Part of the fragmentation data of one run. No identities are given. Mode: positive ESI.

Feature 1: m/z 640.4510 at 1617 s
STRONG (> 30 %): 640.4525 | WEAK (≤ 10 %): 606.4361 / 605.9333 / 605.4323

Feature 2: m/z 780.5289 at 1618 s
STRONG (> 30 %): 780.5280 | MEDIUM (10–30 %): 309.2790 | WEAK (≤ 10 %): 778.5477 / 778.0517 / 645.5438 / 310.2825 / 95.0858

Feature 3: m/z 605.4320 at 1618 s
STRONG (> 30 %): 605.4306 | WEAK (≤ 10 %): 605.4929 / 604.9215 / 604.4198

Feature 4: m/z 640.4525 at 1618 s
STRONG (> 30 %): 640.4523 | WEAK (≤ 10 %): 605.9334 / 605.4325

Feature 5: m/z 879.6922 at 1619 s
STRONG (> 30 %): 879.6888 | WEAK (≤ 10 %): 877.6719 / 811.6675 / 810.6707 / 809.6654 / 781.5327 / 781.0280 / 780.5282

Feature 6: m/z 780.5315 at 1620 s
STRONG (> 30 %): 780.5282 | MEDIUM (10–30 %): 309.2794 | WEAK (≤ 10 %): 778.5514 / 778.0497 / 645.5442 / 310.2823

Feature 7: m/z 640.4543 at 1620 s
STRONG (> 30 %): 640.4522 | WEAK (≤ 10 %): 606.4383 / 605.9320 / 605.4310 / 309.2784

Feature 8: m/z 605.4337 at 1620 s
STRONG (> 30 %): 605.9330 / 605.4307 | WEAK (≤ 10 %): 605.4904 / 604.9247 / 604.4208

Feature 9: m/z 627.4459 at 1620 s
STRONG (> 30 %): 627.4449 | WEAK (≤ 10 %): 311.2954

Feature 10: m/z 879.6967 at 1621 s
STRONG (> 30 %): 879.6897 | WEAK (≤ 10 %): 811.6710 / 810.6628 / 809.6639 / 781.0314 / 780.5290

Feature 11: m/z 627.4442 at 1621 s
STRONG (> 30 %): 627.4452 | WEAK (≤ 10 %): 311.2962 / 309.2799

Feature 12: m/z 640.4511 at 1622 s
STRONG (> 30 %): 640.4525 | WEAK (≤ 10 %): 606.4333 / 605.9331 / 605.4291 / 309.2790

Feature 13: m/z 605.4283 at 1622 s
STRONG (> 30 %): 605.4318 | WEAK (≤ 10 %): 605.4908 / 604.9286 / 604.4229

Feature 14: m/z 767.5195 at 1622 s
STRONG (> 30 %): 767.5216 | WEAK (≤ 10 %): 765.5396 / 765.0453 / 310.2836 / 309.2800 / 284.2681 / 283.2634 / 194.9962 / 179.0016 / 164.9863

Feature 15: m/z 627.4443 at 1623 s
STRONG (> 30 %): 627.4456 | WEAK (≤ 10 %): 311.2962 / 309.2794

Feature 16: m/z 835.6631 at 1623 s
STRONG (> 30 %): 835.6635 | WEAK (≤ 10 %): 833.6479 / 780.5283 / 768.0250 / 767.5226

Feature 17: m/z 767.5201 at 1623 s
STRONG (> 30 %): 767.5211 | WEAK (≤ 10 %): 765.5366 / 765.0439 / 309.2795 / 283.2636 / 194.9970 / 179.0011 / 164.9852

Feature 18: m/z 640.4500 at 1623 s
STRONG (> 30 %): 640.4528 | WEAK (≤ 10 %): 605.9335 / 605.4310 / 309.2798

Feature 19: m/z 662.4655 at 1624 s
STRONG (> 30 %): 662.4661 | MEDIUM (10–30 %): 627.4443 | WEAK (≤ 10 %): 628.9510 / 628.4501 / 627.9454 / 309.2800

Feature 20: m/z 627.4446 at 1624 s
STRONG (> 30 %): 627.4446 | WEAK (≤ 10 %): 311.2939 / 309.2779

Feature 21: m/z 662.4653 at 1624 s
STRONG (> 30 %): 662.4652 | MEDIUM (10–30 %): 627.4453 | WEAK (≤ 10 %): 628.9482 / 628.4462 / 627.9473 / 337.3108 / 309.2777

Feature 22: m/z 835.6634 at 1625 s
STRONG (> 30 %): 835.6636 | WEAK (≤ 10 %): 833.5634 / 780.5291 / 768.0247 / 767.5170

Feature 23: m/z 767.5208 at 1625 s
STRONG (> 30 %): 767.5204 | MEDIUM (10–30 %): 179.0014 | WEAK (≤ 10 %): 765.5435 / 309.2784 / 284.2669 / 283.2640 / 194.9954 / 180.9801 / 164.9854

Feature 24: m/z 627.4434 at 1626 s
STRONG (> 30 %): 627.4438 | WEAK (≤ 10 %): 311.2934 / 309.2792

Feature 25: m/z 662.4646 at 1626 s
STRONG (> 30 %): 662.4647 | WEAK (≤ 10 %): 628.4464 / 627.9457 / 627.4434 / 337.3105 / 309.2793

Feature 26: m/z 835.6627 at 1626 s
STRONG (> 30 %): 835.6625 | WEAK (≤ 10 %): 833.6521 / 833.5593 / 768.0176 / 767.5196

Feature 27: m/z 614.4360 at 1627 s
STRONG (> 30 %): 614.4367 | WEAK (≤ 10 %): 613.9318 / 613.4294

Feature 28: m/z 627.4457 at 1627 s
STRONG (> 30 %): 627.4438 | WEAK (≤ 10 %): 311.2939 / 309.2791

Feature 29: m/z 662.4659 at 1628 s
STRONG (> 30 %): 662.4654 | WEAK (≤ 10 %): 628.9498 / 628.4490 / 627.9465 / 627.4454 / 337.3127 / 309.2792

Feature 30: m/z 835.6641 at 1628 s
STRONG (> 30 %): 835.6627 | WEAK (≤ 10 %): 767.5208

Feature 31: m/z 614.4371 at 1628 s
STRONG (> 30 %): 614.4363 | WEAK (≤ 10 %): 415.2552

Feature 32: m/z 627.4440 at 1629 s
STRONG (> 30 %): 627.4440 | WEAK (≤ 10 %): 311.2948 / 309.2794

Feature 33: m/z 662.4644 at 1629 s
STRONG (> 30 %): 662.4654 | WEAK (≤ 10 %): 628.4483 / 627.9465 / 627.4449 / 338.3136 / 337.3098 / 310.2827 / 309.2798

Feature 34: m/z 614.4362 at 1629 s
STRONG (> 30 %): 614.4362 | WEAK (≤ 10 %): 311.2949

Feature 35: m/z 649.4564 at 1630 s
STRONG (> 30 %): 649.4565 | WEAK (≤ 10 %): 614.9379 / 614.4342 / 309.2783

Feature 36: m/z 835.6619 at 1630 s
STRONG (> 30 %): 835.6622 | WEAK (≤ 10 %): 833.5601 / 803.0421 / 802.5433 / 767.5173

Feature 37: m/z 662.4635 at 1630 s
STRONG (> 30 %): 662.4651 | WEAK (≤ 10 %): 628.4476 / 627.9457 / 627.4453 / 338.3152 / 337.3114 / 310.2837 / 309.2797

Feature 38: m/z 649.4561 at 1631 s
STRONG (> 30 %): 649.4573 | WEAK (≤ 10 %): 647.4401 / 614.9398 / 614.4383 / 312.2984 / 311.2949 / 309.2783

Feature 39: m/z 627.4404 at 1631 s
STRONG (> 30 %): 627.4442 | WEAK (≤ 10 %): 311.2946 / 309.2797

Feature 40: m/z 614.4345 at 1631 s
STRONG (> 30 %): 614.4363 | WEAK (≤ 10 %): 283.2621

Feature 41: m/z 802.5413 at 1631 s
STRONG (> 30 %): 802.5413 | WEAK (≤ 10 %): 800.5666 / 800.0695 / 768.5266 / 768.0216 / 767.5192 / 310.2822 / 309.2793

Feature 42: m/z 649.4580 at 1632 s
STRONG (> 30 %): 649.4573 | WEAK (≤ 10 %): 614.9354 / 614.4353 / 311.2959 / 309.2794

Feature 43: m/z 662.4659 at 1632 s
STRONG (> 30 %): 662.4650 | WEAK (≤ 10 %): 628.4460 / 627.9488 / 627.4449 / 337.3103 / 309.2801

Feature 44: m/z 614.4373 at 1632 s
STRONG (> 30 %): 614.4369 | WEAK (≤ 10 %): 613.9324 / 613.4300

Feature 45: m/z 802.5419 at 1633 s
STRONG (> 30 %): 802.5414 | WEAK (≤ 10 %): 800.5662 / 800.0663 / 768.0214 / 767.5223 / 310.2830 / 309.2791

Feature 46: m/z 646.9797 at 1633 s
STRONG (> 30 %): 311.2947 / 309.2793 | MEDIUM (10–30 %): 645.4775 / 614.4362 / 312.2979 / 310.2831 | WEAK (≤ 10 %): 614.9384 / 81.0700

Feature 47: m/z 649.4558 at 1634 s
STRONG (> 30 %): 649.4572 | WEAK (≤ 10 %): 312.2981 / 311.2949 / 310.2823 / 309.2785

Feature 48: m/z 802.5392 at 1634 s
STRONG (> 30 %): 802.5406 | WEAK (≤ 10 %): 800.5631 / 800.0623 / 768.0240 / 767.5212 / 310.2812 / 309.2788

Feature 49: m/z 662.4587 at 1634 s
STRONG (> 30 %): 662.4656 | WEAK (≤ 10 %): 628.4492 / 627.9456 / 627.4437 / 338.3153 / 337.3098 / 310.2837 / 309.2789

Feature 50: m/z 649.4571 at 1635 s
STRONG (> 30 %): 649.4565 | WEAK (≤ 10 %): 312.2987 / 311.2941 / 310.2834 / 309.2792

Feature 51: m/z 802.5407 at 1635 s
STRONG (> 30 %): 802.5394 | WEAK (≤ 10 %): 800.5622 / 800.0634 / 649.4567 / 310.2817 / 309.2791

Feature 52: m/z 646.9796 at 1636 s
STRONG (> 30 %): 311.2946 / 309.2791 | MEDIUM (10–30 %): 312.2981 / 310.2830 | WEAK (≤ 10 %): 646.9797 / 645.4765 / 614.4371 / 283.2613 / 265.2531 / 97.1011 / 95.0855 / 69.0694

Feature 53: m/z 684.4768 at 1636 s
STRONG (> 30 %): 684.4781 / 649.4573 | MEDIUM (10–30 %): 650.4606 / 649.9578 | WEAK (≤ 10 %): 682.0018 / 650.9614 / 309.2792

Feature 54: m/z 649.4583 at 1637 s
STRONG (> 30 %): 649.4579 | WEAK (≤ 10 %): 312.2984 / 311.2946 / 310.2832 / 309.2795

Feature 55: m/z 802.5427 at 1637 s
STRONG (> 30 %): 802.5419 | WEAK (≤ 10 %): 800.5656 / 800.0634 / 649.4585 / 310.2824 / 309.2795 / 81.0701

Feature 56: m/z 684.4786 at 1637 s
STRONG (> 30 %): 684.4778 | MEDIUM (10–30 %): 649.9584 / 649.4575 | WEAK (≤ 10 %): 682.4951 / 650.9590 / 650.4587 / 337.3117 / 309.2780

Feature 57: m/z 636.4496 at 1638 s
STRONG (> 30 %): 636.4491 | WEAK (≤ 10 %): 634.4567 / 311.2931 / 309.2779 / 283.2641 / 226.9518

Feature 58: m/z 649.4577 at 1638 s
STRONG (> 30 %): 649.4581 | WEAK (≤ 10 %): 312.2986 / 311.2952 / 310.2838 / 309.2797

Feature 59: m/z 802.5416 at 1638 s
STRONG (> 30 %): 802.5417 | MEDIUM (10–30 %): 309.2793 | WEAK (≤ 10 %): 800.5655 / 800.0659 / 310.2821 / 69.0699

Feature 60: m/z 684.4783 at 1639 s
STRONG (> 30 %): 684.4789 | MEDIUM (10–30 %): 649.9597 / 649.4578 | WEAK (≤ 10 %): 682.0012 / 650.9617 / 650.4616 / 337.3109 / 310.2812 / 309.2799

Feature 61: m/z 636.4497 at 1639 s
STRONG (> 30 %): 636.4495 | WEAK (≤ 10 %): 634.4573 / 362.9268 / 311.2935 / 294.9391 / 283.2637 / 226.9516 / 158.9638 / 90.9768

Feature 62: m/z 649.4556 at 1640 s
STRONG (> 30 %): 649.4571 | WEAK (≤ 10 %): 309.2789 / 243.9419 / 242.9263 / 226.9521 / 90.9767

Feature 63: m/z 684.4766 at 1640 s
STRONG (> 30 %): 684.4775 / 649.9581 / 649.4557 | MEDIUM (10–30 %): 650.4620 | WEAK (≤ 10 %): 650.9598 / 226.9528 / 158.9640 / 90.9764

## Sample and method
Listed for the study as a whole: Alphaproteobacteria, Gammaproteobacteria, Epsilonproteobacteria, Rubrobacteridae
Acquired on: maXis
Extract: acetone extract of biomass
Method: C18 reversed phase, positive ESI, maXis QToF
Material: bacterial cells
Dataset: A metabolomics toolbox to assess and compare the metabolic potential of unexplored recalcitrant bacteria
Repository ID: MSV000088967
